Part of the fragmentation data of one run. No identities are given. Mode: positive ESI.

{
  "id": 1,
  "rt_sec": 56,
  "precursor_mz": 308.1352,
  "msms": [[116.0691,2],[136.0626,4],[152.0567,2],[173.1259,5],[174.0398,9],[176.0724,1],[178.0518,2],[198.9814,2],[205.0710,1],[210.0988,2],[219.0721,1],[220.0826,30],[221.0892,4],[234.0992,29],[235.1041,5],[267.0999,2],[293.1130,4],[308.1359,100]]
}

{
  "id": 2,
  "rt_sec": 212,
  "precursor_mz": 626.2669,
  "msms": [[86.0978,5],[120.0798,4],[136.0752,4],[182.0815,9],[189.0877,8],[201.1237,46],[202.1263,5],[217.0825,15],[229.1190,23],[297.1096,6],[398.1555,5],[478.9906,4],[540.0123,4],[541.0083,10],[559.0155,4],[622.0320,5],[623.0324,100],[624.0319,31]]
}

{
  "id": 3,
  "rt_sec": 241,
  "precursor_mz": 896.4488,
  "msms": [[136.0778,10],[175.1200,9],[223.1077,59],[251.1030,61],[380.1461,100],[381.1462,16],[398.1698,16],[475.2265,24],[493.2258,18],[506.2237,9],[649.8372,24],[650.3387,17],[689.3588,22],[706.3754,11],[706.8829,10],[802.4454,12],[803.4505,9],[896.4523,18]]
}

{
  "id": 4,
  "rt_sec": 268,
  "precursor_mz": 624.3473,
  "msms": [[393.9716,2],[455.9887,2],[466.2344,4],[467.2381,3],[475.9940,2],[477.9887,5],[540.0066,12],[558.0181,4],[622.0288,100]]
}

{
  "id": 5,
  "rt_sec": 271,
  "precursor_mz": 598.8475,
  "msms": [[86.0974,3],[242.1522,3],[272.1483,3],[301.1578,2],[343.1641,14],[344.1715,63],[345.1751,100],[346.1798,68],[347.1826,15],[348.1841,2],[469.2538,8],[470.2566,22],[471.2627,14],[472.2667,5],[595.3392,25],[596.3412,20],[597.3455,3]]
}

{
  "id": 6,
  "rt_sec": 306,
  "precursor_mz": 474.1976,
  "msms": [[109.1011,10],[188.0367,38],[195.0620,31],[213.0739,17],[240.0665,26],[242.0857,15],[280.1002,16],[281.1008,45],[282.1072,14],[299.1136,24],[308.1333,10],[367.1367,11],[385.1435,18],[389.1165,15],[392.2271,100],[393.2315,20],[471.1846,49],[472.1855,20]]
}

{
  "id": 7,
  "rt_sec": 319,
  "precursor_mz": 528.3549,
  "msms": [[84.0812,5],[130.0876,5],[147.1145,3],[156.0318,14],[159.1173,3],[177.1269,4],[236.1481,3],[275.2032,15],[276.2084,3],[300.2299,4],[339.2651,3],[407.2811,8],[427.2983,3],[429.3089,13],[494.2973,8],[510.3425,100],[511.3434,34],[512.3531,6]]
}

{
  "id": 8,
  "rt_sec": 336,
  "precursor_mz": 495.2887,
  "msms": [[130.0851,3],[146.0973,2],[148.1147,3],[184.0758,3],[198.1295,3],[209.1291,2],[261.1603,5],[263.1748,3],[275.1742,3],[284.2391,3],[289.1889,4],[302.1985,4],[303.2094,3],[368.2947,16],[369.2982,6],[413.3164,100],[414.3210,33],[415.3256,5]]
}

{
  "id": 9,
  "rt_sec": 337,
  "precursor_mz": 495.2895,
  "msms": [[130.0864,4],[146.0988,3],[184.0741,5],[209.1287,4],[261.1602,5],[262.1732,2],[263.1768,4],[284.2384,3],[289.1912,3],[302.1947,3],[303.2080,5],[304.2128,4],[368.2969,16],[369.2984,5],[413.3172,100],[414.2073,4],[414.3196,32],[415.3219,3]]
}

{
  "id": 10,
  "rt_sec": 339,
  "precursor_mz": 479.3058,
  "msms": [[114.1028,55],[115.1067,4],[135.1177,2],[200.1436,2],[214.1604,3],[227.1683,2],[229.1856,2],[284.2378,8],[285.2389,2],[338.2851,12],[339.2862,4],[355.3094,3],[380.3047,9],[381.3072,6],[397.3328,100],[398.3360,31],[399.3388,6],[441.1555,3]]
}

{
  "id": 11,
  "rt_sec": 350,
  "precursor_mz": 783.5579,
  "msms": [[400.2651,1],[671.4368,1],[783.5596,100]]
}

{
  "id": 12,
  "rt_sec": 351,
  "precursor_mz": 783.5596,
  "msms": [[357.2830,1],[400.2631,1],[671.4321,1],[783.5594,100]]
}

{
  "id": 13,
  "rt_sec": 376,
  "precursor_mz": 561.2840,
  "msms": [[104.1076,1],[142.9391,15],[160.9494,1],[184.0777,2],[265.0400,2],[267.0582,1],[269.0318,1],[463.3148,2],[505.2351,1],[541.2642,1],[559.2643,2],[561.2829,100]]
}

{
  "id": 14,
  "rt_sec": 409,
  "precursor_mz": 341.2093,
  "msms": [[95.0863,34],[109.0999,38],[117.0699,39],[131.0867,73],[134.0986,89],[143.0847,33],[145.1003,44],[147.1157,46],[157.0997,35],[159.1155,56],[161.1333,43],[173.1330,56],[181.1038,44],[184.0726,65],[184.1127,37],[186.1244,37],[264.2693,100],[339.1877,45]]
}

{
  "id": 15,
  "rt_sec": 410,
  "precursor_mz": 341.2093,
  "msms": [[91.0542,45],[93.0708,35],[105.0690,56],[107.0840,28],[117.0701,32],[125.0015,32],[134.0964,100],[146.0976,61],[148.1118,29],[157.1006,44],[160.1111,44],[174.1259,29],[175.1362,32],[184.0697,61],[186.1247,30],[264.2657,60],[265.2724,44],[324.2318,30]]
}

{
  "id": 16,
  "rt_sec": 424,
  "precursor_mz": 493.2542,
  "msms": [[86.0954,10],[104.1080,29],[125.0002,9],[176.9948,15],[184.0742,100],[195.0032,29],[239.2359,4],[269.0386,7],[299.2583,34],[300.2626,8],[313.2727,22],[374.2319,6],[401.2096,6],[419.2159,5],[475.2480,4],[493.2553,20]]
}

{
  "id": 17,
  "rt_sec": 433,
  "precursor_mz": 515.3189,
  "msms": [[88.0396,2],[97.1020,1],[98.9848,1],[155.0108,3],[173.0210,2],[198.9736,1],[294.2785,1],[327.2896,18],[328.2919,6],[329.2923,1],[340.2845,2],[341.2929,2],[423.1878,1],[515.3195,100]]
}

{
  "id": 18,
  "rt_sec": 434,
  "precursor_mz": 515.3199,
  "msms": [[88.0379,3],[98.9841,3],[104.1060,1],[106.0511,2],[109.1009,2],[155.0118,4],[173.0218,4],[184.0740,2],[253.2598,2],[327.2901,34],[328.2932,15],[340.2821,3],[341.2885,2],[423.1872,2],[465.3097,1],[515.3186,100]]
}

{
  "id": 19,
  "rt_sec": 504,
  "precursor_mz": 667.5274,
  "msms": [[282.2816,7],[325.1641,5],[367.1917,14],[369.2384,7],[665.4727,8],[665.5120,7],[667.5278,100]]
}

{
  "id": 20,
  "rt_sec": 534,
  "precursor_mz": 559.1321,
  "msms": [[123.1164,7],[198.9755,10],[223.0606,3],[268.9929,3],[299.0665,3],[357.0706,3],[465.2343,11],[486.4257,11],[487.4354,6],[489.2230,3],[501.3300,4],[557.2875,5],[557.4239,3],[559.1307,100]]
}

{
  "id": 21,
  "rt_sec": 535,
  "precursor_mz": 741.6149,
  "msms": [[116.0709,7],[184.0740,59],[185.0759,3],[334.3094,2],[336.3283,2],[377.2409,2],[380.3163,47],[381.3215,12],[439.3943,11],[440.3939,2],[738.6266,10],[739.5350,1],[739.6331,6],[741.6135,100]]
}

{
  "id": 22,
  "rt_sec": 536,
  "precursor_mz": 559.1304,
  "msms": [[123.1165,2],[198.9761,3],[225.0649,3],[285.0084,3],[301.0583,3],[358.0606,2],[420.3900,3],[465.2333,5],[486.4342,10],[487.4405,3],[489.2297,3],[501.3315,5],[517.2214,2],[557.2980,5],[559.1302,100]]
}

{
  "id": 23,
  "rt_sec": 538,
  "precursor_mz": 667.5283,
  "msms": [[184.0744,5],[264.2683,6],[411.3215,4],[557.1964,6],[652.6240,6],[667.5275,100]]
}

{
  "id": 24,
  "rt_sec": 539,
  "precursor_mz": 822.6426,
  "msms": [[184.0738,9],[252.2687,3],[264.2702,22],[265.2721,3],[282.2798,4],[283.2816,1],[616.5985,1],[628.6015,8],[629.6093,2],[630.6151,2],[638.6078,2],[639.6089,3],[646.6137,6],[647.6083,1],[657.6170,2],[658.6202,1],[808.6628,4],[822.6437,100]]
}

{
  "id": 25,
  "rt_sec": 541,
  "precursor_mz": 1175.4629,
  "msms": [[587.2287,100],[588.2319,40],[589.2438,86],[590.2471,32],[591.2515,6]]
}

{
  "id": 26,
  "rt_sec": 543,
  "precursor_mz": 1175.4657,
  "msms": [[587.2290,100],[588.2322,38],[589.2441,85],[590.2479,34],[591.2545,9]]
}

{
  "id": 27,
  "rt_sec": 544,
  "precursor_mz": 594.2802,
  "msms": [[460.2243,4],[461.2352,5],[462.2380,2],[487.2448,4],[489.2235,2],[492.2518,3],[505.2265,5],[515.2383,5],[531.2374,6],[532.2383,4],[533.2552,100],[534.2574,31],[535.2607,7],[547.2596,4],[565.2910,3],[591.2546,34],[592.2601,11],[594.2784,78]]
}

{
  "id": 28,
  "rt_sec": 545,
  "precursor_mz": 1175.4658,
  "msms": [[587.2293,100],[588.2322,41],[589.2440,56],[590.2477,19],[591.2520,6]]
}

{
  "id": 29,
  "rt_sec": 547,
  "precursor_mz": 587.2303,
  "msms": [[456.2315,3],[482.2082,4],[483.2188,11],[484.2249,9],[485.2312,9],[486.2413,3],[500.2156,3],[501.2263,3],[511.2122,16],[512.2183,5],[513.2266,11],[527.2084,14],[528.2103,5],[529.2275,6],[543.2389,13],[544.2443,7],[545.2534,9],[587.2288,100]]
}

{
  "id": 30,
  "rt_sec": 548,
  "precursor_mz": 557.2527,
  "msms": [[251.1291,5],[298.2732,5],[355.0722,6],[486.4388,6],[515.2776,9],[557.2541,100]]
}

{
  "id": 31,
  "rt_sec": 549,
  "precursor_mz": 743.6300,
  "msms": [[116.0712,3],[184.0742,39],[185.0778,4],[251.1292,2],[265.2534,4],[336.3229,2],[380.3167,40],[381.3199,12],[382.3284,2],[413.3223,4],[414.3177,2],[439.3898,10],[440.3962,5],[681.4133,2],[741.6165,10],[743.6278,100]]
}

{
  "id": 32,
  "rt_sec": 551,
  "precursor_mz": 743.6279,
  "msms": [[116.0705,6],[184.0736,33],[185.0805,2],[282.2772,2],[380.3168,39],[381.3197,10],[382.3236,2],[439.3902,5],[566.4790,2],[681.4047,3],[682.4225,4],[683.4200,3],[684.4344,2],[740.5700,2],[740.6274,2],[741.5192,2],[741.6159,11],[743.6312,100]]
}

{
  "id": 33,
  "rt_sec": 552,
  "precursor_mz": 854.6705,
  "msms": [[124.9993,2],[184.0738,42],[185.0768,2],[264.2656,1],[282.2807,2],[678.6390,3],[696.6488,3],[851.5815,3],[851.6661,2],[852.5963,3],[854.6682,100]]
}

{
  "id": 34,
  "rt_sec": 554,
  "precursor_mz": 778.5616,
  "msms": [[164.0555,9],[184.0732,100],[185.0760,5],[252.2685,5],[264.2695,25],[265.2743,6],[275.2009,4],[282.2785,5],[286.2750,4],[548.5082,5],[584.5256,15],[585.5266,6],[596.4977,16],[597.5020,5],[602.5364,7],[602.5895,8],[667.5201,7],[720.4937,10]]
}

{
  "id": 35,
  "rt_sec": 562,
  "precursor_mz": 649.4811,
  "msms": [[203.1757,6],[233.1507,5],[287.2354,5],[288.2424,8],[327.2281,7],[341.2071,13],[341.3041,18],[342.3086,8],[346.2426,4],[522.5259,15],[523.5221,5],[646.4338,12],[647.3511,6],[647.4640,31],[649.4786,100]]
}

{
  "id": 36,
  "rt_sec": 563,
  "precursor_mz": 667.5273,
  "msms": [[109.1030,2],[123.0415,2],[163.0764,2],[285.2428,5],[327.2343,2],[341.3068,6],[383.2606,4],[646.6040,2],[664.4106,3],[664.4698,2],[664.6006,4],[665.4399,3],[665.4930,3],[665.6012,3],[667.5262,100]]
}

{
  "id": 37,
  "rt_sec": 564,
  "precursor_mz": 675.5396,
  "msms": [[125.0006,4],[184.0739,100],[185.0768,6],[673.5174,16],[675.5345,11]]
}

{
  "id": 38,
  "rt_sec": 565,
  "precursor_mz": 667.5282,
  "msms": [[264.2683,7],[282.2793,3],[285.2432,5],[328.2324,2],[341.3087,4],[383.2542,4],[664.6072,2],[667.5276,100]]
}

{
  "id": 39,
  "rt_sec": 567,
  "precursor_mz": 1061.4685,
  "msms": [[529.2235,38],[530.2272,17],[531.2392,100],[532.2434,38],[533.2533,20],[534.2589,6]]
}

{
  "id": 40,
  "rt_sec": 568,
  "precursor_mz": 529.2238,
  "msms": [[429.2103,1],[441.2085,3],[442.2150,4],[443.2212,3],[444.2271,2],[456.2326,14],[457.2365,8],[458.2457,10],[459.2509,4],[460.2599,1],[485.2338,1],[487.2187,1],[501.2271,3],[502.2259,1],[503.2427,2],[511.2125,1],[516.2173,1],[529.2234,100]]
}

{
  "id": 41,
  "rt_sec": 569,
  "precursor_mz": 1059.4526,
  "msms": [[529.2236,100],[530.2269,33],[531.2384,61],[532.2423,19],[533.2515,8]]
}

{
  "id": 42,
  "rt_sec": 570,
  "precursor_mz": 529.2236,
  "msms": [[441.2099,4],[442.2142,4],[443.2218,3],[444.2294,2],[455.2252,1],[456.2313,15],[457.2367,9],[458.2439,10],[459.2510,3],[460.2612,2],[483.2213,1],[485.2349,2],[486.2057,1],[501.2264,2],[502.2350,1],[503.2426,2],[516.2183,1],[529.2238,100]]
}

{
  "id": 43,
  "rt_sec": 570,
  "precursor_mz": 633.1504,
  "msms": [[184.0749,2],[184.8859,2],[224.0662,2],[287.0053,2],[299.0657,3],[301.0604,2],[311.2245,2],[355.0742,2],[357.0678,6],[373.0935,2],[573.1815,2],[630.4658,2],[631.4279,2],[631.4708,7],[633.1483,100]]
}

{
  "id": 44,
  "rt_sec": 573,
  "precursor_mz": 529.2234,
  "msms": [[441.2047,3],[442.2151,3],[443.2223,1],[444.2278,1],[455.2257,1],[456.2308,15],[457.2371,8],[458.2441,4],[459.2523,1],[483.2244,1],[484.2215,1],[485.2344,1],[486.2039,1],[501.2292,3],[502.2251,1],[503.2371,1],[511.2191,1],[529.2236,100]]
}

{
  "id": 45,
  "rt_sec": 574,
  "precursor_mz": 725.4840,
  "msms": [[80.9480,6],[184.0742,100],[667.5273,32],[668.5293,16],[669.5289,3],[685.4260,2]]
}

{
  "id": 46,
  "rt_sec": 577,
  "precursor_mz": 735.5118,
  "msms": [[125.0047,3],[184.0730,100],[185.0771,3],[282.2799,12],[300.2938,5],[480.3624,2],[536.5065,4],[538.5169,3],[554.5132,16],[555.5157,8],[572.5273,8],[573.5216,3],[667.5284,59],[668.5295,32],[669.5400,5],[732.4847,6],[733.4960,5]]
}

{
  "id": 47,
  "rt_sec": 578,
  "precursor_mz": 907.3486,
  "msms": [[515.1936,1],[667.5273,3],[668.5284,2],[907.3497,100]]
}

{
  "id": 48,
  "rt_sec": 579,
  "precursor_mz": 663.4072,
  "msms": [[95.0861,2],[184.0729,4],[264.2672,8],[265.2547,2],[279.1572,5],[282.2801,11],[300.2896,5],[318.2993,4],[341.2056,3],[341.3062,2],[383.2531,2],[607.3430,4],[628.5971,2],[646.6104,6],[647.6159,4],[660.4203,2],[661.4471,7],[663.4056,100]]
}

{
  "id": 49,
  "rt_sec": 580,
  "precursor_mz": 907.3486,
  "msms": [[184.0720,2],[667.5256,5],[668.5280,4],[854.6610,1],[907.3488,100]]
}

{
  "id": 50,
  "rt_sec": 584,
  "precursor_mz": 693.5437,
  "msms": [[95.0865,5],[158.9656,5],[184.0744,100],[409.2760,6],[514.4583,7],[677.4297,7],[690.4889,5],[691.5165,8],[693.5439,94]]
}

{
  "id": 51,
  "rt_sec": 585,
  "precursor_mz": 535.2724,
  "msms": [[104.1076,6],[123.0416,3],[179.0693,4],[282.2768,5],[447.2160,4],[460.2579,6],[463.2992,3],[507.2707,5],[532.2393,10],[532.3560,5],[533.2522,25],[535.2709,100]]
}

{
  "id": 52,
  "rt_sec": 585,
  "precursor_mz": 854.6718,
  "msms": [[184.0738,90],[185.0795,5],[850.6685,2],[851.6699,3],[852.6132,2],[854.6696,100]]
}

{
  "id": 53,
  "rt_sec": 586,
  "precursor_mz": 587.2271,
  "msms": [[184.8888,6],[326.3032,8],[455.2245,7],[483.2142,9],[484.2210,6],[485.2359,6],[511.2138,13],[512.2178,5],[513.2264,13],[514.2282,5],[527.2127,9],[528.2169,7],[529.2245,7],[543.2356,12],[544.2381,5],[545.2558,7],[584.5574,5],[587.2286,100]]
}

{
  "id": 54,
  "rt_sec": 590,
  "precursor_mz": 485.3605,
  "msms": [[158.9639,4],[184.8905,7],[483.3748,4],[485.3597,100]]
}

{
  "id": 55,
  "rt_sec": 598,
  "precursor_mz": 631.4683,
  "msms": [[264.2707,3],[289.1765,5],[290.1830,2],[325.2219,2],[327.2306,13],[328.2350,3],[427.3170,3],[491.3088,2],[601.4578,8],[602.4601,1],[628.4500,3],[629.3293,2],[629.4546,25],[631.4706,100]]
}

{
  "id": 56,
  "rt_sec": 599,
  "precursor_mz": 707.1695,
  "msms": [[184.0741,40],[185.0767,5],[287.0176,2],[299.0617,2],[300.0637,1],[301.0653,1],[355.0700,2],[356.0708,3],[357.0685,4],[359.0290,2],[360.0311,1],[361.0254,2],[431.0887,2],[555.4437,2],[591.4962,1],[705.4719,1],[705.5369,4],[707.1681,100]]
}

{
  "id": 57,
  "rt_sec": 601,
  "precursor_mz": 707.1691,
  "msms": [[124.9991,3],[184.0738,66],[185.0745,6],[301.0622,3],[343.0166,2],[355.0646,3],[356.0691,3],[357.0673,3],[359.0268,3],[373.0931,2],[383.2165,2],[429.0916,2],[555.4351,5],[591.4939,3],[705.3871,3],[705.4501,3],[705.5347,6],[707.1674,100]]
}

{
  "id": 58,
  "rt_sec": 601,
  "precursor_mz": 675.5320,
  "msms": [[184.0734,87],[613.4539,4],[617.5024,4],[673.4849,8],[673.5194,10],[675.5319,100]]
}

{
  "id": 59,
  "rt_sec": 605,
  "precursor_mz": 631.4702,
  "msms": [[138.0668,4],[226.9527,3],[264.2690,6],[289.1772,14],[327.2252,6],[390.3376,3],[628.4400,5],[629.4574,36],[631.4711,100]]
}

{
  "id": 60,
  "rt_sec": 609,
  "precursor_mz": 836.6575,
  "msms": [[264.2717,1],[282.2777,1],[583.2557,1],[613.4713,1],[653.6310,1],[660.6218,1],[667.5299,1],[668.5256,1],[693.5447,1],[694.5500,1],[833.5657,1],[836.6588,100]]
}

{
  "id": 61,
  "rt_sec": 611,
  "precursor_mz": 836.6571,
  "msms": [[264.2710,1],[484.3227,1],[642.6218,1],[653.6205,1],[667.5176,1],[693.5406,1],[694.5459,1],[833.5754,1],[836.6594,100]]
}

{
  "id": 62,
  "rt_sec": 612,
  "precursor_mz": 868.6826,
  "msms": [[184.0759,3],[811.4595,5],[865.5010,6],[865.6023,3],[865.7055,3],[866.5931,4],[866.6606,9],[868.6833,100]]
}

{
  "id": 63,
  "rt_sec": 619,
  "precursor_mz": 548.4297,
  "msms": [[320.2149,3],[334.2381,6],[545.3520,3],[545.3884,3],[545.4553,2],[548.4285,100]]
}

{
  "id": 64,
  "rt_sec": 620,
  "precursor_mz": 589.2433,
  "msms": [[455.2192,6],[482.2092,7],[483.2142,9],[485.2278,9],[511.2133,12],[512.2044,6],[513.2287,14],[527.2090,12],[529.2188,10],[543.2436,11],[545.2538,13],[546.2610,8],[555.2040,13],[586.4813,8],[587.2286,100],[587.4557,8],[587.4908,10],[589.2440,95]]
}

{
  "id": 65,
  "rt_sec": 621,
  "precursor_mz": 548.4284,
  "msms": [[320.2263,7],[321.2237,4],[334.2350,4],[545.2610,9],[546.2601,5],[546.5030,4],[548.4286,100]]
}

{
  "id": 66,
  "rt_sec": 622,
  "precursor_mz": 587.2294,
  "msms": [[158.9610,8],[216.9243,14],[226.9496,6],[483.2159,9],[484.2240,11],[511.2140,13],[512.2156,7],[513.2233,10],[527.2033,17],[528.2176,8],[529.2227,7],[543.2433,11],[544.2367,6],[545.2523,16],[555.2081,7],[585.4451,6],[585.4750,9],[587.2292,100]]
}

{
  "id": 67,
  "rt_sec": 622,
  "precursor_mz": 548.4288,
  "msms": [[216.9228,2],[320.2219,12],[321.2259,2],[334.2353,3],[545.2473,3],[545.2872,2],[545.3958,2],[545.4479,2],[546.2513,3],[546.3706,2],[546.4811,3],[548.4281,100]]
}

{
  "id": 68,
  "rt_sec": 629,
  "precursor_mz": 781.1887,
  "msms": [[184.0746,16],[223.0712,3],[285.0097,5],[299.0736,4],[355.0715,8],[357.0671,8],[358.0807,3],[359.0337,5],[360.0342,4],[372.1158,4],[584.4266,3],[669.5309,4],[778.5541,4],[779.4908,4],[781.1869,100]]
}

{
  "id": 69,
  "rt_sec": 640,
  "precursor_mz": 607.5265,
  "msms": [[200.9534,5],[216.9207,7],[262.2518,5],[323.1435,3],[607.5283,100]]
}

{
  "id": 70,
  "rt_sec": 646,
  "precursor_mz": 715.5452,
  "msms": [[235.1337,5],[329.2426,5],[578.5125,9],[579.5147,5],[598.4384,10],[647.5588,100],[648.5618,54],[649.5685,16],[651.5231,5],[713.3508,6],[713.4440,9],[713.5359,6],[713.5825,5]]
}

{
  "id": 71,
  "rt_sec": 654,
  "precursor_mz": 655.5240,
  "msms": [[123.0434,5],[158.9623,9],[216.9232,8],[226.9514,6],[237.1046,7],[356.2141,7],[427.3176,8],[505.4227,57],[506.4284,24],[507.4292,7],[598.4381,16],[655.5257,100]]
}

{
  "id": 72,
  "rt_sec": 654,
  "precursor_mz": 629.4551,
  "msms": [[137.0586,5],[158.9665,7],[163.0715,5],[218.9179,6],[226.9512,13],[325.2139,34],[326.2189,5],[327.2331,18],[329.2373,6],[341.2108,5],[611.4460,8],[627.5289,10],[629.4537,100]]
}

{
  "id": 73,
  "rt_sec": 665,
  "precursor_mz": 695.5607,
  "msms": [[123.0432,5],[226.9540,7],[693.5240,9],[695.5605,100]]
}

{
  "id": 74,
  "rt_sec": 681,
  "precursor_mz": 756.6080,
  "msms": [[123.0422,3],[158.9642,3],[216.9208,4],[226.9504,6],[619.5280,6],[620.3849,4],[620.5367,3],[621.3953,3],[686.6101,4],[687.6143,4],[688.6199,100],[689.6248,42],[690.6248,13],[691.6376,3],[695.5500,3],[753.3403,2],[753.5507,4],[754.5490,5]]
}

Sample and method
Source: Kyphosus
MS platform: maXis
Sample: extract: 50% MeOH/H2O; gut section: midgut 4; method: polar C18, ESI positive, DDA, maXis HD; material: gut digesta
Study: Fishgut Samples from Kona June 2019
Keywords: fish, gut, GI tract, pyloric caecum, stomach
Accession: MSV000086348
